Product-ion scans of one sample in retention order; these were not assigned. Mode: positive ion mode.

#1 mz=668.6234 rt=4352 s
strong (>30%): 369.3680 370.3539 371.3754
medium (5-30%): 311.0194 521.7144 650.7496 651.6786
weak (<5%): 163.1023 201.1724 244.0708 295.2359 303.2766 340.0388 382.3710 395.3691 425.3975 526.5162 581.3077 592.7599 610.4411 611.7609 633.8363 649.0122 652.4439

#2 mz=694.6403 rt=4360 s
strong (>30%): 370.4328 371.4213 677.8559
medium (5-30%): 676.7878
weak (<5%): 258.9769 327.3308 637.1332 675.9954

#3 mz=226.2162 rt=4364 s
strong (>30%): 166.1365 208.1621
medium (5-30%): 86.1043 94.1174 100.0333 138.1109 141.1527 149.1690 184.1096 197.0499 209.1513
weak (<5%): 87.1156 127.0785 153.1526 156.1141 180.2009 184.9917 210.1763

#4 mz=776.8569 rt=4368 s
strong (>30%): 759.7822
medium (5-30%): 392.4146 758.3618
weak (<5%): 169.1622 181.1173 183.1691 183.9831 197.1248 239.2726

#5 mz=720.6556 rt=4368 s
strong (>30%): 184.0731
weak (<5%): 271.0392 356.3779 413.2283 581.4118 608.6359

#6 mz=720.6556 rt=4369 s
strong (>30%): 369.4301 370.4490 371.4244 703.8229
medium (5-30%): 184.0058 702.2027 702.9205
weak (<5%): 353.2974 590.8104 662.6749 685.9316

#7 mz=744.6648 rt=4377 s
strong (>30%): 184.0734
medium (5-30%): 111.1171 129.9564 140.1563 170.9216 251.2690 312.9016 603.5349 604.8925 620.7745 678.3331
weak (<5%): 90.1227 97.0991 135.8804 193.1198 240.0028

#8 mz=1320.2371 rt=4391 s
strong (>30%): 708.7456 736.8819 737.7299 1302.4421
medium (5-30%): 549.5986 655.7061 658.9101 680.7201 681.6890 694.6842 696.3856 709.8308 717.4368 729.6898 792.2278 1033.4564 1080.3002 1142.6287 1209.1842 1220.3500 1234.4825 1242.3903 1247.5336 1260.4882 1262.1272 1274.1787 1276.3633 1284.5660 1290.5525
weak (<5%): 638.8929 711.8644 735.6845 738.9048 1126.2284 1286.3225

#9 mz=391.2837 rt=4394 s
strong (>30%): 148.9568 279.1489
medium (5-30%): 113.0354 166.9735 261.1533
weak (<5%): 373.4255

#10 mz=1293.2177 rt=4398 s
strong (>30%): 1275.2950
medium (5-30%): 296.8453 411.1239 420.3896 537.0609 597.7004 604.5503 638.7720 680.6516 681.8024 695.7041 731.2854 806.6064 807.6150 818.9283 881.0235 896.8092 952.8775 1021.2784 1025.5027 1040.0884 1040.8517 1041.7322 1058.1725 1078.0992 1084.0164 1101.9222 1110.1000 1138.6257 1191.1882 1204.2632 1217.4119 1219.3810 1233.4452 1234.3721 1276.3209

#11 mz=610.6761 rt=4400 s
strong (>30%): 296.3318 297.3350 352.3947 353.3978 591.6645 610.6774
medium (5-30%): 298.3383 300.3263 301.3295 354.4005 356.3892 357.3922 592.6683
weak (<5%): 282.3161 283.3194 324.3629 325.3663 338.3786 339.3821

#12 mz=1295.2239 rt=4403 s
strong (>30%): 1042.9948 1043.9493 1082.8624 1235.5034
medium (5-30%): 285.0089 548.4963 606.8914 636.8374 661.2637 680.9882 694.9452 704.4567 736.8187 831.2722 846.8243 847.7947 871.6774 1021.1649 1041.1113 1042.0795 1058.8840 1060.8901 1062.1799 1067.4287 1080.4893 1104.3386 1119.3326 1156.5365 1182.9812 1184.6786 1188.6510 1232.9243 1251.4337 1276.2852 1277.3081 1278.0742

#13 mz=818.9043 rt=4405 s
strong (>30%): 562.7220 801.0338 801.9979
medium (5-30%): 534.7233 563.7539 590.7440

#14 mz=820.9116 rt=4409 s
strong (>30%): 563.6312 820.9103
medium (5-30%): 506.5657 507.5685 535.5999 562.6271 564.6351 591.6624 801.8976 802.8998
weak (<5%): 268.2995 269.3017 296.3312 297.3340 324.3613 325.3663 352.3928 353.3965 493.5498 508.5719 511.5642 521.5874 534.5966 536.6043 539.5947 548.6121 549.6159 566.6246 567.6273 568.6306 577.6479 590.6587 592.6679 595.6574

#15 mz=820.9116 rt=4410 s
strong (>30%): 563.7607 802.0725 803.0983
medium (5-30%): 507.7553 508.7764 535.7405 549.6387 562.7534 564.8054 590.8243 591.8676 592.8893 804.1913
weak (<5%): 536.7417

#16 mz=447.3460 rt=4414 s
strong (>30%): 141.0581 289.1196 307.1805
medium (5-30%): 85.0559 99.0365 148.9582
weak (<5%): 287.9646 429.4275 431.0563

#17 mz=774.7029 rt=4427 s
strong (>30%): 183.9983 370.3643 371.3669 756.9001 757.9137
medium (5-30%): 223.1436 282.2863 295.1957 390.4036 405.2449 406.3789 504.6734 510.5311 610.8239 715.4819 716.6716 730.9016 731.7333 732.6297 745.9431 746.9736 755.9763
weak (<5%): 209.1611 219.1243 221.1837 243.2897 407.3787 478.5585 506.5197 537.7059 634.7412 645.9395 671.7925 675.6194 676.7494 744.9818

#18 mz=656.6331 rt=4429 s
strong (>30%): 383.4275 439.4491 467.5366 525.7712 551.5764 638.7418 639.6661
medium (5-30%): 177.0375 271.1935 355.3881 358.3063 398.3520 410.3683 501.5894 509.6754 523.5904 539.7662 549.8699 595.4871 618.9550 621.0743 621.7313 626.5883
weak (<5%): 192.8824 281.2241 307.3834 400.4332 453.5146 484.4531 538.5183 555.6620 569.9597 572.5485 593.6069 601.9180 612.5496

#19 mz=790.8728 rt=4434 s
strong (>30%): 184.0733 790.8754
medium (5-30%): 185.0768
weak (<5%): 186.0776 534.6028 592.6786 772.8644

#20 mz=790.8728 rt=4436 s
strong (>30%): 184.0234 592.8688 773.0204 774.0024
medium (5-30%): 185.1279 409.2806 519.5562 534.8171 535.7956 605.6935 636.8187 649.7358 730.8962 732.8320 745.0985 747.6275
weak (<5%): 223.2054 300.3696 384.9312 397.0380 415.3445 423.3563 490.5352 506.8565 520.4977 551.7870 558.7104 594.5106 667.9647 688.8796 714.2103 719.0394 720.2137 748.8423 755.3019 756.8033

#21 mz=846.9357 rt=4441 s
strong (>30%): 590.7985 829.0968 830.0814
medium (5-30%): 534.7631 535.7209 591.7561
weak (<5%): 562.7375

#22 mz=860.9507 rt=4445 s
strong (>30%): 842.7874 843.9321
weak (<5%): 225.2631 239.1754 313.2485 370.3838

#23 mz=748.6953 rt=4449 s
strong (>30%): 183.9931 369.3875
medium (5-30%): 364.3279 607.7975 730.8127 731.8751

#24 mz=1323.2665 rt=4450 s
strong (>30%): 553.9249 587.7961 694.7918 699.9583 736.8385 1234.7028 1270.6241 1287.7487 1294.1489 1304.6643 1305.4999
medium (5-30%): 696.8086 718.7700 740.6000 751.3404 762.7168 1068.8685 1070.2321 1177.3148 1220.5673 1244.3818 1247.4154 1259.5674 1263.3707 1281.6334

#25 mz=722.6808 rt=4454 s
strong (>30%): 95.9567 176.8088 184.0726 247.1993 303.0019 344.7379 390.4079 417.7301 474.1681 612.8937 624.1933 670.7665

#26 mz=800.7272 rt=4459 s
strong (>30%): 184.0732
medium (5-30%): 369.3523
weak (<5%): 95.0849 124.9988 132.0470 262.7926 305.8617 312.6944 476.5186 529.6139 542.4006 612.8255 768.9043

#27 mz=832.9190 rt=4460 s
strong (>30%): 184.0730
medium (5-30%): 93.0666 126.0185 185.0748 297.7715 370.8145 375.2382 465.7049 497.5980 582.9122 687.1261 701.0192 763.6954
weak (<5%): 121.0480

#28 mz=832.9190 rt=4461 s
strong (>30%): 561.6303 773.7885 815.0732 816.0724
medium (5-30%): 184.0501 185.0398 186.2080 299.1944 310.3309 355.1251 463.4449 464.5256 475.4841 479.4789 512.5734 520.6778 523.4312 534.4189 535.7288 547.7747 551.8937 552.7571 575.8435 576.7387 579.2596 619.6523 677.7976 691.8195 730.8082 773.0678 774.5989 787.1156 791.6533 796.4177 805.0094 814.1793

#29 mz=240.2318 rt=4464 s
strong (>30%): 100.1269 180.1496 181.0787 182.1160 222.1281 223.1795
medium (5-30%): 97.1123 108.0990 123.0532 126.1152 128.1305 152.1717 164.1694 184.1139 194.0932 195.2455 196.1365 199.0114 200.8655 205.0685 212.1014
weak (<5%): 91.1277 101.1027 137.9265 150.1210 179.2065 183.2112 187.1019 210.0638

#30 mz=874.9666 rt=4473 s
strong (>30%): 562.6982 857.0701 858.0765
medium (5-30%): 563.7280 590.7377 591.8331 618.7908 619.8659 646.8160

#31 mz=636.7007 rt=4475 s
strong (>30%): 356.4897 618.8805
medium (5-30%): 324.4723 352.4943
weak (<5%): 619.8432

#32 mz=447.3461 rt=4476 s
strong (>30%): 141.0388 289.1078 307.1620
medium (5-30%): 85.0428 99.0434 148.9153
weak (<5%): 287.9913 429.4582 431.1847

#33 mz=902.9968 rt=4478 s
strong (>30%): 885.0679 886.0353
medium (5-30%): 211.1995 603.5858 884.0721
weak (<5%): 181.0184 183.1575 184.0772 252.9317 601.7566 844.8968 859.0082

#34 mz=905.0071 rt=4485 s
strong (>30%): 887.2175 888.0931
medium (5-30%): 603.6772 604.8596 605.7187 607.8940 633.7319 819.8989 845.5514 852.1009 886.1440
weak (<5%): 297.1024 354.1262 438.5074 454.8069 486.9629 533.4655 548.7375 549.8821 550.8102 551.9164 578.8123 585.4255 617.8441 623.6450 631.9626 649.1794 651.9620 659.7858 699.0837 785.7214 792.8326 828.7017 869.9384 888.9532

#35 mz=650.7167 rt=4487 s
strong (>30%): 328.4004
medium (5-30%): 632.8102 633.7567
weak (<5%): 338.3573 412.4305 496.7463

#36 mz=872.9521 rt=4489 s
strong (>30%): 813.8559 854.9955 856.0314
medium (5-30%): 184.0277 193.1616 459.4086 460.6827 477.9170 573.7059 575.6073 602.7013 632.8861 636.9392 647.6855 717.6767 745.9563 782.8617 812.9599 815.7723 827.0624 830.0419 837.0428 838.1105 843.3375
weak (<5%): 464.4352 563.7046 585.4815 604.7867 615.9371 648.9343 731.8472 738.9371 814.9022 823.3799 838.9918 844.2808

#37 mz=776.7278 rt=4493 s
strong (>30%): 184.0731
medium (5-30%): 185.0757 385.2714
weak (<5%): 130.9847 139.0928 343.7545 469.5704 474.4658 521.7623 532.2550 686.6190 705.3219 745.1082

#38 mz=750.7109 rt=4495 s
strong (>30%): 184.0731
medium (5-30%): 121.0161 122.8397 158.9382 185.0770 192.2368 235.9252 257.9926 319.9363 435.4940 523.2451 648.0646 675.9197 691.0165 711.7850

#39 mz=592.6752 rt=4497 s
strong (>30%): 592.6743
weak (<5%): 284.3310 340.3939

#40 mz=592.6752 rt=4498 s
strong (>30%): 574.6116 575.6624

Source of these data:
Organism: Homo sapiens
Mass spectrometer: LTQ Orbitrap Velos
Preparation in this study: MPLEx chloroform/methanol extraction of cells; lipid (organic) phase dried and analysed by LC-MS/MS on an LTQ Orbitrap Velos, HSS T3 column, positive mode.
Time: 12 h
Method: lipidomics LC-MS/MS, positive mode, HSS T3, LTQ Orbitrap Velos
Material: primary lung fibroblasts
Treatment: mock infection (no virus)
Dataset: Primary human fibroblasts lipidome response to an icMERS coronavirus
